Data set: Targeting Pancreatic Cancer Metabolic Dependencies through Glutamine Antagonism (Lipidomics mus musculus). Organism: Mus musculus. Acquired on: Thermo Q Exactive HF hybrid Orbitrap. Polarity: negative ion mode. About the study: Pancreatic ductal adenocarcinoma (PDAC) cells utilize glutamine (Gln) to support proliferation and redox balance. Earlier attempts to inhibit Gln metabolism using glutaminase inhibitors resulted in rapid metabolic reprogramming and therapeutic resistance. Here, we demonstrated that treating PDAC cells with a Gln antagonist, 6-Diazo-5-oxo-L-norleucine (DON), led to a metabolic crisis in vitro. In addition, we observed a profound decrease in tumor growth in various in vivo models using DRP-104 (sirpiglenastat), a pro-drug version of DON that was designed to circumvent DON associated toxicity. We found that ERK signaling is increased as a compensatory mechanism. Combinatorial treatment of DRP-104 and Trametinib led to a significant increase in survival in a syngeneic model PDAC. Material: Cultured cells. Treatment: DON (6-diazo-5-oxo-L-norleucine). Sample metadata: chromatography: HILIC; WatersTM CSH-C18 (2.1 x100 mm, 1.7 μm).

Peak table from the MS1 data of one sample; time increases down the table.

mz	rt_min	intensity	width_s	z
747.4294	14.57	2.6e4	11	-
487.2261	14.57	1.1e4	11	-
370.2441	14.57	8.0e3	41	-
685.5624	14.59	4.0e4	7	1
852.5344	14.61	4.8e4	5	1
842.6281	14.61	4.7e4	14	-
869.5252	14.61	2.7e4	5	-
902.6114	14.61	1.7e4	9	-
823.5437	14.61	1.3e4	8	-
351.1446	14.61	8.7e3	12	-
786.5189	14.64	5.9e4	6	-
740.5597	14.64	5.7e4	7	1
796.5465	14.64	4.8e4	9	1
744.4550	14.64	4.1e4	41	1
900.6512	14.64	1.9e4	9	-
534.4087	14.64	1.5e4	28	-
649.5526	14.64	1.4e4	41	-
560.4408	14.64	9.5e3	8	-
698.4410	14.64	7.8e3	27	-
1010.6287	14.66	6.6e4	6	1
766.5756	14.66	6.3e4	6	-
892.5660	14.66	5.9e4	8	1
772.5859	14.66	5.8e4	6	-
791.5556	14.66	5.2e4	8	1
904.5817	14.66	4.9e4	8	1
848.5965	14.66	4.3e4	8	-
940.6261	14.66	3.7e4	8	1
1004.6121	14.66	3.2e4	6	-
535.3670	14.66	3.1e4	10	-
878.5506	14.66	2.9e4	8	-
886.5486	14.66	2.3e4	9	-
1070.8721	14.66	2.1e4	6	-
519.3899	14.66	1.6e4	22	-
957.6161	14.66	1.5e4	6	-
900.5944	14.66	1.4e4	8	-
641.3760	14.66	1.4e4	13	-
391.4258	14.66	1.3e4	36	-
798.6001	14.66	1.2e4	6	-
351.1810	14.66	1.2e4	13	-
351.0835	14.66	1.2e4	74	-
567.3903	14.66	1.1e4	20	-
731.4411	14.66	9.9e3	28	-
554.3701	14.66	9.4e3	21	-
686.4313	14.66	8.9e3	17	-
683.4230	14.66	8.5e3	12	-
747.5994	14.66	8.1e3	9	-
389.2907	14.66	7.9e3	17	-
845.6308	14.69	6.4e4	5	-
738.5443	14.69	6.3e4	9	-
875.6131	14.69	6.2e4	6	1
931.6011	14.69	5.3e4	8	1
996.6132	14.69	5.3e4	8	1
937.6626	14.69	4.5e4	5	-
922.6545	14.69	3.8e4	6	-
684.4337	14.69	2.7e4	18	-
602.4638	14.69	2.5e4	6	-
1033.6809	14.69	2.2e4	5	-
907.5562	14.69	2.1e4	8	-
930.6028	14.69	1.6e4	6	-
453.3039	14.69	1.5e4	18	-
661.5045	14.69	1.4e4	10	-
796.5976	14.69	1.2e4	31	-
560.2479	14.69	1.1e4	14	-
378.1530	14.69	1.1e4	18	-
465.1696	14.69	1.0e4	21	-
673.3946	14.69	8.2e3	16	-
579.4114	14.69	7.7e3	9	-
911.6477	14.71	4.7e4	12	-
819.6146	14.71	3.5e4	9	-
612.5570	14.74	2.0e4	13	-
939.6501	14.74	1.2e4	14	-
627.4760	14.76	7.0e4	6	1
654.4950	14.76	4.8e4	6	1
900.6313	14.76	3.8e4	6	1
906.6807	14.76	2.2e4	9	1
711.5782	14.76	1.3e4	17	-
924.6316	14.76	9.8e3	13	-
844.6432	14.78	4.4e4	10	1
1190.2802	14.78	4.3e4	4	1
776.5604	14.78	4.0e4	5	1
1137.7353	14.78	1.4e4	8	1
469.0289	14.78	6.1e3	5	-
507.1463	14.78	5.8e3	5	-
882.6593	14.80	6.5e4	6	1
1163.7503	14.80	4.0e4	12	1
880.6435	14.80	2.1e4	5	1
868.6426	14.80	1.1e4	16	-
740.5599	14.82	4.2e4	7	1
472.2399	14.82	2.0e4	43	-
448.2735	14.82	8.6e3	32	-
670.5740	14.82	7.6e3	11	-
894.5454	14.84	6.1e4	6	1
840.6566	14.84	5.7e4	4	-
854.6282	14.84	5.1e4	7	-
820.5856	14.84	3.5e4	6	1
884.5166	14.84	3.2e4	4	-
782.5708	14.84	2.9e4	7	-
852.5738	14.84	2.9e4	6	-
990.5641	14.84	2.8e4	6	-
976.5490	14.84	2.6e4	6	-
748.4313	14.84	1.6e4	52	1
697.4390	14.84	1.6e4	21	-
658.3663	14.84	1.3e4	35	-
650.3674	14.84	8.6e3	10	-
564.4014	14.84	8.3e3	20	-
570.3470	14.84	8.2e3	16	-
521.3513	14.84	7.1e3	13	-
381.1128	14.84	6.2e3	28	-
817.6157	14.87	6.3e4	6	-
790.5966	14.87	5.5e4	4	-
870.6230	14.87	5.3e4	8	1
561.3031	14.87	1.7e4	29	-
822.6352	14.87	1.1e4	7	-
597.2613	14.87	9.0e3	8	-
395.1941	14.87	7.8e3	30	-
382.1690	14.87	6.7e3	12	-
501.1342	14.87	6.4e3	25	-
663.5207	14.90	3.2e4	7	1
866.5897	14.90	1.4e4	8	-
1189.7664	14.90	1.3e4	11	1
653.4918	14.90	1.2e4	11	-
901.6634	14.90	1.1e4	7	-
720.4106	14.90	1.1e4	47	-
352.9776	14.90	9.6e3	26	-
866.6733	14.92	3.8e4	5	1
662.5730	14.92	3.7e4	4	-
622.5414	14.92	3.6e4	6	-
701.5360	14.92	3.3e4	6	-
883.6628	14.92	3.1e4	7	-
906.6593	14.92	1.8e4	4	-
680.5108	14.92	1.5e4	6	-
953.6940	14.92	9.2e3	10	-
508.9849	14.92	7.1e3	20	-
450.2446	14.92	7.0e3	28	-
583.2454	14.92	6.3e3	18	-
650.5729	14.94	4.4e4	5	1
939.6789	14.94	3.9e4	5	1
626.5291	14.94	3.8e4	7	-
842.6284	14.94	3.7e4	6	-
869.6474	14.94	2.0e4	11	1
859.6188	14.94	1.0e4	12	-
695.5464	14.94	7.4e3	22	-
840.6573	14.96	5.6e4	5	1
843.6314	14.96	4.1e4	11	-
683.5263	14.96	3.5e4	6	1
836.5783	14.96	3.1e4	5	1
599.5190	14.96	1.8e4	8	-
938.6475	14.96	1.4e4	6	-
924.6699	14.96	1.3e4	9	-
397.1076	14.96	8.5e3	29	-
912.6315	14.98	5.3e4	6	1
886.6546	14.98	3.8e4	6	1
742.5760	14.98	3.7e4	10	1
833.6035	14.98	3.5e4	5	1
806.5845	14.98	2.8e4	5	1
898.6163	14.98	2.6e4	6	1
798.5632	14.98	2.4e4	6	-
888.5870	14.98	1.2e4	5	-
980.6189	14.98	1.1e4	5	-
703.5108	14.98	1.0e4	27	-
697.5621	14.98	1.0e4	7	-
477.3921	14.98	6.6e3	8	-
390.0006	14.98	6.2e3	5	-
860.6381	15.00	6.5e4	8	1
705.5787	15.00	6.0e4	10	1
860.5792	15.00	1.7e4	8	-
915.6069	15.00	1.2e4	5	-
678.5594	15.02	2.3e4	9	-
702.6046	15.02	2.2e4	12	1
883.6911	15.02	1.9e4	6	1
613.5049	15.02	1.5e4	4	-
569.2295	15.02	7.8e3	18	-
357.1213	15.02	7.0e3	19	-
888.6314	15.04	7.0e4	5	1
645.5578	15.04	2.7e4	5	-
689.5362	15.04	2.1e4	7	-
971.6412	15.04	7.6e3	5	-
941.6656	15.07	2.1e4	12	-
926.6474	15.07	1.2e4	11	1
862.6407	15.07	1.1e4	19	-
466.3020	15.07	1.1e4	79	-
383.1744	15.07	8.0e3	27	-
606.3239	15.07	7.0e3	18	-
507.1461	15.07	6.5e3	17	-
369.1265	15.07	6.0e3	26	-
610.5414	15.09	6.4e4	5	-
602.5287	15.09	3.8e4	7	-
647.5844	15.09	3.6e4	5	-
917.6220	15.09	3.6e4	8	1
890.6029	15.09	3.3e4	8	1
723.5354	15.09	3.0e4	8	1
845.6478	15.09	2.6e4	13	-
758.6064	15.09	2.5e4	7	-
661.4968	15.09	2.2e4	6	-
671.5259	15.09	2.1e4	8	-
563.5517	15.09	2.1e4	5	-
893.5748	15.09	2.0e4	12	-
804.5917	15.09	1.8e4	11	-
842.6725	15.09	1.2e4	10	-
990.6338	15.09	1.2e4	8	-
886.6160	15.09	1.1e4	15	1
876.5874	15.09	9.5e3	5	-
832.2135	15.09	9.5e3	5	-
943.6381	15.09	6.6e3	8	-
619.4941	15.09	6.0e3	13	-
629.5465	15.11	4.7e4	5	-
982.6346	15.11	4.0e4	8	1
996.6497	15.11	3.9e4	8	1
882.6594	15.11	3.6e4	5	1
908.6748	15.11	2.4e4	5	-
862.5941	15.11	1.8e4	12	-
920.5965	15.11	1.5e4	8	-
968.6193	15.11	1.4e4	7	-
697.5413	15.11	1.4e4	4	-
1064.6368	15.11	1.2e4	5	-
972.6065	15.11	1.2e4	7	1
903.6063	15.11	1.2e4	5	-
985.6097	15.11	1.0e4	5	-
999.6248	15.11	1.0e4	8	-
1050.6220	15.11	7.6e3	7	-
423.2257	15.11	7.2e3	29	-
652.5886	15.11	6.7e3	12	-
391.4292	15.11	6.6e3	12	-
523.2560	15.11	6.6e3	9	-
975.5782	15.11	6.3e3	8	-
698.4403	15.11	6.2e3	29	-
1264.2984	15.13	3.8e4	5	1
1165.7662	15.13	1.7e4	10	-
709.5621	15.13	6.7e3	16	-
727.5521	15.15	4.8e4	5	-
681.5789	15.15	3.6e4	11	-
836.5790	15.15	2.5e4	6	-
655.5634	15.15	2.0e4	15	1
678.6043	15.15	1.5e4	10	-
839.5528	15.15	1.2e4	5	-
654.5601	15.15	1.1e4	6	-
886.7006	15.17	4.5e4	5	-
796.5853	15.17	4.1e4	5	1
844.6434	15.17	3.6e4	15	-
854.6731	15.17	2.9e4	5	-
940.6612	15.17	2.8e4	13	-
1191.7817	15.17	2.4e4	9	-
758.5709	15.17	2.2e4	6	1
766.5757	15.17	1.8e4	5	-
410.1615	15.17	7.6e3	30	-
508.9849	15.17	7.2e3	5	-
659.5258	15.19	6.8e4	5	-
884.6752	15.19	6.2e4	7	1
813.5380	15.19	6.1e4	6	-
778.5758	15.19	5.3e4	5	-
1030.7415	15.19	4.9e4	5	-
786.5193	15.19	4.2e4	5	-
586.4970	15.19	3.4e4	8	-
892.5660	15.19	3.3e4	5	-
791.5553	15.19	2.7e4	6	-
878.5509	15.19	2.0e4	4	-
662.5003	15.19	1.1e4	9	-
596.5259	15.22	5.1e4	6	1
663.5204	15.22	1.7e4	6	-
1166.7697	15.22	1.2e4	9	-
375.1785	15.22	6.1e3	14	-
666.5595	15.24	4.5e4	6	1
1011.6533	15.24	2.4e4	9	1
1192.7845	15.24	1.7e4	9	-
682.5824	15.24	1.6e4	10	-
599.5184	15.24	1.6e4	17	-
821.6440	15.24	1.6e4	26	-
363.2571	15.24	7.0e3	24	-
929.6501	15.27	6.9e4	6	1
1021.6813	15.27	6.8e4	6	1
690.6040	15.27	6.4e4	6	1
676.5880	15.27	3.6e4	7	-
685.5618	15.27	3.2e4	5	1
1103.6832	15.27	2.7e4	6	1
1029.6801	15.27	2.7e4	7	1
886.6543	15.27	2.6e4	7	1
932.6239	15.27	2.6e4	11	1
838.5941	15.27	2.4e4	15	1
925.6628	15.27	2.1e4	7	-
1067.9086	15.27	1.9e4	7	1
969.6671	15.27	1.9e4	6	-
407.2831	15.27	1.9e4	13	-
772.4860	15.27	1.7e4	10	1
609.5095	15.27	1.5e4	9	-
421.2987	15.27	1.3e4	7	-
905.6048	15.27	1.2e4	10	-
880.5653	15.27	1.2e4	6	-
560.4414	15.27	1.1e4	15	-
1024.6542	15.27	1.1e4	10	-
637.4179	15.27	1.1e4	27	-
379.2519	15.27	9.0e3	13	-
683.5052	15.27	7.3e3	27	-
503.1485	15.27	6.8e3	19	-
971.6448	15.27	6.6e3	10	-
780.5912	15.29	4.5e4	9	-
815.5535	15.29	3.4e4	7	1
788.5337	15.29	2.7e4	6	1
894.5808	15.29	2.5e4	10	1
860.6383	15.29	2.4e4	9	-
793.5710	15.29	2.2e4	6	-
565.4389	15.29	1.8e4	10	-
798.5628	15.29	1.8e4	7	-
726.4807	15.29	1.7e4	42	1
998.6404	15.29	1.7e4	7	-
982.6744	15.29	1.7e4	7	-
641.4451	15.29	1.7e4	9	-
469.2653	15.29	1.7e4	19	-
664.5884	15.29	1.6e4	11	-
768.5921	15.29	1.2e4	19	-
494.2210	15.29	1.2e4	14	-
554.3697	15.29	1.1e4	11	-
537.4884	15.29	7.3e3	23	-
487.2850	15.29	7.1e3	24	-
534.2838	15.29	6.4e3	20	-
1009.6811	15.32	5.6e4	6	1
771.6384	15.32	5.3e4	6	-
906.6081	15.32	2.1e4	7	1
877.6286	15.32	2.0e4	7	-
943.6511	15.32	1.5e4	6	-
596.5454	15.32	1.3e4	32	-
737.5935	15.32	1.1e4	12	-
747.5999	15.32	1.0e4	28	-
673.4178	15.32	9.3e3	67	-
801.6038	15.32	9.3e3	11	-
560.2475	15.32	9.1e3	11	-
629.5549	15.32	9.0e3	8	-
750.5743	15.32	7.7e3	34	-
535.3851	15.32	7.7e3	29	-
389.2908	15.32	7.0e3	40	-
926.6225	15.32	6.9e3	18	-
897.7067	15.34	5.0e4	8	1
713.5726	15.34	5.0e4	5	1
673.5409	15.34	3.6e4	4	-
393.2951	15.34	2.6e4	37	-
381.0089	15.34	2.1e4	187	-
683.4230	15.34	7.8e3	14	-
919.7091	15.34	7.1e3	15	-
613.5056	15.36	3.9e4	5	-
926.6864	15.36	3.0e4	8	-
700.4135	15.36	1.5e4	78	-
841.5692	15.36	1.4e4	17	-
405.2674	15.36	7.0e3	48	-
706.5265	15.38	5.8e4	5	-
729.5669	15.38	4.9e4	5	-
679.5077	15.38	4.2e4	4	-
766.3767	15.38	2.2e4	7	-
455.0134	15.38	1.4e4	137	-
682.5106	15.38	1.2e4	23	-
762.4572	15.38	1.0e4	46	-
396.1457	15.38	1.0e4	32	-
450.2446	15.38	9.8e3	11	-
375.9847	15.38	8.3e3	31	-
635.5252	15.38	8.2e3	12	-
370.2443	15.38	7.4e3	7	-
893.6781	15.38	6.5e3	14	-
572.5007	15.38	6.4e3	18	-
479.2647	15.38	6.1e3	8	-
409.4047	15.40	3.2e4	17	1
718.5738	15.40	1.0e4	34	-
507.1464	15.40	6.6e3	9	-
358.9947	15.43	2.4e4	227	-
894.6214	15.43	1.0e4	8	-
651.9125	15.45	6.9e4	6	-
798.6020	15.45	3.9e4	8	-
1338.3163	15.45	2.7e4	6	-
1340.3162	15.45	2.6e4	6	-
950.6914	15.47	6.9e4	6	1
780.5913	15.47	6.3e4	6	1
808.6670	15.47	5.2e4	6	-
772.5865	15.47	4.6e4	8	1
668.6562	15.47	3.3e4	10	1
695.5943	15.47	2.1e4	5	-
742.5755	15.47	2.0e4	5	1
623.5254	15.47	1.3e4	15	-
409.2906	15.47	7.8e3	9	-
646.5344	15.47	6.8e3	11	-
876.6817	15.50	5.2e4	5	-
516.9834	15.50	8.5e3	31	-
389.2726	15.50	7.3e3	14	-
420.9650	15.50	6.3e3	23	-
850.6655	15.52	5.0e4	7	1
930.6981	15.52	3.3e4	6	-
823.6466	15.52	2.0e4	6	-
927.6509	15.52	1.9e4	7	-
787.5039	15.52	1.7e4	46	1
621.4587	15.52	1.2e4	11	-
723.5352	15.52	9.6e3	26	-
457.9879	15.52	8.7e3	19	-
794.5615	15.52	7.6e3	32	-
501.1340	15.52	7.2e3	44	-
424.1773	15.52	6.0e3	36	-
691.5519	15.54	6.9e4	6	1
724.5192	15.54	6.6e4	6	-
563.3985	15.54	3.0e4	70	-
387.0260	15.54	3.0e4	32	-
426.9817	15.54	1.7e4	9	-
968.6725	15.54	1.6e4	13	-
698.9108	15.54	1.1e4	11	-
508.9847	15.54	9.6e3	30	-
362.9815	15.54	8.7e3	13	-
